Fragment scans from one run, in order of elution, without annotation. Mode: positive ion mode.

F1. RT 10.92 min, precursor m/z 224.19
m=120.98 h=67; m=165.00 h=330; m=177.96 h=135; m=182.97 h=337; m=203.03 h=41; m=207.08 h=999

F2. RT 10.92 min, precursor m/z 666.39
m=252.20 h=62; m=279.12 h=45; m=280.11 h=42; m=323.37 h=58; m=367.21 h=43; m=410.98 h=117; m=441.21 h=55; m=588.07 h=42; m=606.34 h=64; m=631.89 h=44; m=649.13 h=887; m=650.20 h=999

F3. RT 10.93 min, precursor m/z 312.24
m=199.16 h=79; m=267.21 h=163; m=270.95 h=221; m=276.39 h=49; m=294.19 h=270; m=295.09 h=999; m=312.27 h=167

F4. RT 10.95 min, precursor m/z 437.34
m=167.15 h=41; m=327.30 h=45; m=391.09 h=240; m=391.99 h=999; m=394.11 h=45; m=419.21 h=319

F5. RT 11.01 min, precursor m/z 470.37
m=246.14 h=87; m=310.99 h=43; m=413.35 h=113; m=429.94 h=51; m=435.14 h=75; m=453.47 h=129; m=454.26 h=999

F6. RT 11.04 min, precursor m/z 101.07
m=58.86 h=314; m=59.81 h=999; m=73.07 h=51; m=82.94 h=119

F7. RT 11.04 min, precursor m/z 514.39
m=201.12 h=267; m=251.13 h=156; m=260.08 h=537; m=331.08 h=51; m=345.40 h=261; m=399.26 h=315; m=413.29 h=196; m=433.03 h=178; m=448.87 h=79; m=453.38 h=572; m=468.78 h=145; m=469.33 h=394; m=477.82 h=286; m=479.23 h=254; m=483.34 h=394; m=496.28 h=999; m=497.15 h=319

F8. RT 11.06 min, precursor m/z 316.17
m=275.03 h=113; m=298.03 h=96; m=298.95 h=999

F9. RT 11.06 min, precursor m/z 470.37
m=228.56 h=307; m=237.02 h=234; m=246.29 h=999; m=285.20 h=95; m=319.04 h=55; m=379.03 h=102; m=394.42 h=42; m=401.10 h=174; m=403.88 h=126; m=409.36 h=730; m=410.71 h=41; m=411.33 h=592; m=415.91 h=163; m=426.51 h=154; m=430.13 h=76; m=431.10 h=409; m=436.51 h=203; m=437.13 h=322; m=440.25 h=47; m=444.24 h=200; m=453.83 h=702; m=454.40 h=659; m=455.46 h=492; m=456.31 h=412

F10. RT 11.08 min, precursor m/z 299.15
m=129.08 h=159; m=135.04 h=214; m=147.07 h=108; m=164.92 h=999; m=173.12 h=86; m=203.06 h=69; m=257.99 h=80; m=275.90 h=41; m=281.16 h=316

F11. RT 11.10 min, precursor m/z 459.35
m=423.44 h=32; m=424.43 h=39; m=441.38 h=772; m=442.37 h=181; m=459.37 h=999

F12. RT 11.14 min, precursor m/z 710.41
m=234.99 h=42; m=309.30 h=45; m=323.16 h=67; m=367.06 h=133; m=397.17 h=156; m=591.01 h=50; m=631.26 h=66; m=649.30 h=79; m=675.24 h=55; m=693.26 h=999; m=701.75 h=47

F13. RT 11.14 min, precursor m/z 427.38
m=128.97 h=189; m=210.12 h=125; m=269.00 h=999; m=287.07 h=418; m=298.90 h=50; m=301.20 h=120; m=347.99 h=54; m=409.15 h=72; m=410.16 h=76

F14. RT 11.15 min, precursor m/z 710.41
m=280.15 h=66; m=518.09 h=45; m=561.68 h=46; m=592.03 h=94; m=667.01 h=40; m=670.57 h=118; m=675.23 h=96; m=676.29 h=83; m=693.35 h=111; m=694.23 h=999

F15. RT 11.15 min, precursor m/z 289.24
m=109.00 h=46; m=126.94 h=54; m=142.96 h=45; m=149.13 h=65; m=187.09 h=71; m=202.29 h=41; m=211.17 h=83; m=216.72 h=148; m=218.37 h=252; m=220.78 h=56; m=226.17 h=70; m=229.17 h=185; m=242.89 h=130; m=243.88 h=96; m=245.70 h=74; m=247.84 h=999; m=251.04 h=151; m=258.21 h=41; m=265.31 h=85; m=268.22 h=170; m=270.96 h=138; m=271.48 h=134; m=272.30 h=170; m=280.54 h=56; m=289.37 h=151

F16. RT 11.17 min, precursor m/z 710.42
m=279.17 h=337; m=335.17 h=249; m=456.04 h=162; m=484.38 h=82; m=492.28 h=165; m=503.24 h=224; m=636.41 h=344; m=641.88 h=111; m=649.42 h=125; m=652.12 h=211; m=657.97 h=182; m=665.62 h=131; m=676.70 h=72; m=694.27 h=524; m=695.36 h=999

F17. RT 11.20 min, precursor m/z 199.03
m=66.86 h=75; m=68.92 h=352; m=70.91 h=83; m=71.99 h=126; m=79.02 h=146; m=80.97 h=286; m=82.00 h=43; m=82.99 h=592; m=83.98 h=55; m=85.03 h=52; m=85.97 h=153; m=92.96 h=266; m=95.00 h=257; m=95.98 h=34; m=96.96 h=528; m=98.06 h=70; m=99.06 h=36; m=99.96 h=168; m=106.96 h=307; m=108.03 h=54; m=109.03 h=55; m=111.02 h=224; m=114.01 h=158; m=120.96 h=325; m=124.08 h=34; m=124.96 h=176; m=128.05 h=131; m=135.08 h=58; m=139.10 h=49; m=142.25 h=38; m=156.20 h=53; m=157.93 h=601; m=163.11 h=79; m=180.21 h=68; m=181.06 h=88; m=199.15 h=999

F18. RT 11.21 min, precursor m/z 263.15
m=187.06 h=274; m=217.00 h=344; m=221.00 h=252; m=221.78 h=74; m=245.08 h=999

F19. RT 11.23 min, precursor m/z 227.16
m=108.98 h=258; m=127.00 h=794; m=149.31 h=61; m=185.94 h=58; m=191.13 h=170; m=199.09 h=59; m=209.08 h=999; m=227.23 h=109

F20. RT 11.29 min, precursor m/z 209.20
m=100.03 h=72; m=127.01 h=632; m=128.15 h=797; m=132.04 h=56; m=169.00 h=433; m=189.40 h=999; m=190.17 h=44; m=192.22 h=68; m=193.07 h=242; m=197.33 h=66; m=198.12 h=343; m=209.28 h=117

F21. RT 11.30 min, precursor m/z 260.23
m=197.13 h=52; m=215.14 h=999; m=218.07 h=83; m=219.06 h=164; m=224.13 h=45; m=242.11 h=178; m=242.89 h=221; m=243.72 h=49

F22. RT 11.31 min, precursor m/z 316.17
m=241.12 h=66; m=250.23 h=145; m=263.01 h=64; m=271.29 h=43; m=275.96 h=234; m=281.11 h=51; m=296.81 h=86; m=298.95 h=212; m=300.01 h=999; m=316.34 h=47

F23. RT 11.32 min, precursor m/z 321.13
m=149.06 h=322; m=156.00 h=756; m=186.29 h=55; m=187.14 h=344; m=190.82 h=111; m=192.08 h=66; m=199.25 h=73; m=208.86 h=43; m=230.98 h=106; m=247.17 h=78; m=250.36 h=72; m=254.28 h=65; m=262.19 h=48; m=263.20 h=259; m=275.06 h=100; m=278.37 h=57; m=279.37 h=136; m=280.04 h=245; m=285.11 h=377; m=291.14 h=154; m=303.03 h=999; m=321.22 h=354

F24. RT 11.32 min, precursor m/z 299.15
m=128.91 h=58; m=135.03 h=104; m=135.96 h=256; m=147.01 h=159; m=148.03 h=54; m=164.96 h=999; m=165.99 h=594; m=214.98 h=59; m=250.11 h=49; m=255.23 h=63; m=259.16 h=87; m=282.06 h=235; m=282.87 h=42

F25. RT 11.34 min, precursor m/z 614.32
m=255.12 h=265; m=312.08 h=122; m=316.14 h=308; m=356.98 h=368; m=417.27 h=293; m=421.83 h=48; m=428.24 h=162; m=463.29 h=94; m=478.71 h=89; m=480.03 h=182; m=514.43 h=347; m=524.03 h=143; m=535.20 h=737; m=561.33 h=673; m=563.92 h=226; m=576.07 h=188; m=578.87 h=999; m=595.53 h=124; m=597.45 h=452; m=604.70 h=439; m=614.32 h=132

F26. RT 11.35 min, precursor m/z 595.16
m=286.99 h=999; m=288.10 h=990; m=448.88 h=182; m=450.05 h=462; m=568.83 h=45; m=578.05 h=78

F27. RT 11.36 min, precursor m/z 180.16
m=138.88 h=44; m=159.01 h=63; m=162.03 h=138; m=163.01 h=999; m=168.17 h=86; m=180.13 h=107

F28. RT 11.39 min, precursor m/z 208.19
m=131.09 h=46; m=132.13 h=46; m=138.34 h=52; m=148.99 h=56; m=151.94 h=58; m=161.84 h=73; m=163.22 h=265; m=166.92 h=999; m=184.82 h=300; m=187.05 h=50; m=190.06 h=273; m=191.12 h=85; m=208.17 h=74

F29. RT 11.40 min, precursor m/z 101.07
m=58.94 h=261; m=59.97 h=999; m=82.86 h=107

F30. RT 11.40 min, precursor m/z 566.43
m=322.24 h=132; m=435.32 h=293; m=548.38 h=999; m=549.35 h=40; m=566.48 h=62

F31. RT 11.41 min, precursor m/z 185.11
m=121.00 h=45; m=122.94 h=52; m=135.08 h=52; m=140.95 h=323; m=143.88 h=999; m=149.14 h=67; m=153.15 h=48; m=157.16 h=85; m=164.24 h=96; m=166.94 h=469; m=172.97 h=75; m=176.17 h=56; m=185.08 h=805

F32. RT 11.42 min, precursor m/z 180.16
m=98.97 h=49; m=139.79 h=343; m=148.88 h=244; m=160.20 h=87; m=163.07 h=859; m=164.03 h=999

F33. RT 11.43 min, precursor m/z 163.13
m=88.93 h=325; m=89.92 h=308; m=101.99 h=102; m=106.98 h=967; m=107.95 h=999; m=146.02 h=58

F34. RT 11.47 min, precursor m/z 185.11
m=73.83 h=86; m=88.02 h=60; m=95.00 h=147; m=123.14 h=56; m=126.08 h=41; m=128.11 h=94; m=130.03 h=546; m=141.06 h=780; m=144.02 h=45; m=144.85 h=734; m=164.97 h=333; m=165.64 h=108; m=168.11 h=459; m=168.99 h=999; m=176.58 h=91

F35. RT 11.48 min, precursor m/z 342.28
m=136.03 h=124; m=228.96 h=41; m=250.00 h=42; m=255.31 h=45; m=261.03 h=999; m=265.12 h=63; m=289.12 h=48; m=295.73 h=49; m=296.51 h=180; m=297.04 h=41; m=306.83 h=74; m=319.17 h=40; m=322.64 h=53; m=324.21 h=868; m=325.06 h=333

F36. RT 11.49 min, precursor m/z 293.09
m=100.00 h=67; m=125.19 h=42; m=147.07 h=82; m=174.08 h=102; m=180.98 h=80; m=193.08 h=53; m=207.12 h=40; m=219.02 h=63; m=221.28 h=48; m=222.24 h=131; m=235.15 h=57; m=237.07 h=518; m=238.12 h=66; m=246.91 h=224; m=247.41 h=53; m=248.21 h=62; m=251.89 h=999; m=257.14 h=188; m=265.25 h=247; m=275.04 h=590; m=293.31 h=85

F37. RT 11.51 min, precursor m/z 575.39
m=185.11 h=999; m=309.36 h=90; m=409.54 h=60; m=413.32 h=350; m=419.20 h=76; m=459.16 h=84; m=480.01 h=125; m=482.36 h=57; m=493.29 h=52; m=524.02 h=386; m=539.95 h=129; m=556.40 h=234; m=557.07 h=278; m=559.28 h=47

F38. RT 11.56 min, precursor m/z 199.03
m=67.02 h=106; m=68.90 h=302; m=70.95 h=115; m=71.96 h=123; m=78.92 h=141; m=80.95 h=293; m=81.91 h=41; m=82.95 h=590; m=83.94 h=52; m=86.02 h=112; m=92.95 h=253; m=94.95 h=252; m=96.02 h=65; m=97.00 h=597; m=97.97 h=80; m=99.98 h=183; m=106.94 h=371; m=109.01 h=82; m=111.03 h=269; m=111.94 h=46; m=113.95 h=216; m=120.95 h=368; m=123.12 h=42; m=123.91 h=61; m=125.05 h=190; m=128.15 h=190; m=135.19 h=52; m=138.14 h=48; m=139.17 h=61; m=142.06 h=65; m=156.04 h=78; m=157.94 h=719; m=163.16 h=125; m=180.12 h=115; m=181.08 h=211; m=199.17 h=999

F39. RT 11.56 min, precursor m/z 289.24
m=145.00 h=188; m=159.08 h=115; m=168.60 h=160; m=194.17 h=64; m=197.06 h=63; m=219.12 h=68; m=220.82 h=74; m=226.03 h=54; m=243.09 h=54; m=246.20 h=71; m=247.10 h=58; m=247.78 h=999; m=253.29 h=51; m=255.73 h=105; m=271.23 h=391; m=280.40 h=287; m=282.07 h=122

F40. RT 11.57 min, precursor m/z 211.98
m=95.10 h=58; m=114.35 h=46; m=125.12 h=43; m=130.08 h=90; m=135.20 h=42; m=138.09 h=53; m=154.07 h=135; m=155.16 h=66; m=159.04 h=48; m=161.04 h=91; m=169.16 h=90; m=170.00 h=999; m=170.90 h=441; m=173.92 h=71; m=175.20 h=111; m=175.89 h=85; m=179.04 h=58; m=184.04 h=43; m=191.10 h=272; m=194.19 h=591; m=195.20 h=224; m=197.34 h=42; m=202.85 h=146; m=203.36 h=178; m=212.18 h=967

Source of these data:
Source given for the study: sea water
MS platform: TSQ Vantage (Thermo Scientific)
Sample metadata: material: surface seawater; method: reverse phase LC, TSQ Vantage SRM, ESI; setting: coastal bay, surface water
Study: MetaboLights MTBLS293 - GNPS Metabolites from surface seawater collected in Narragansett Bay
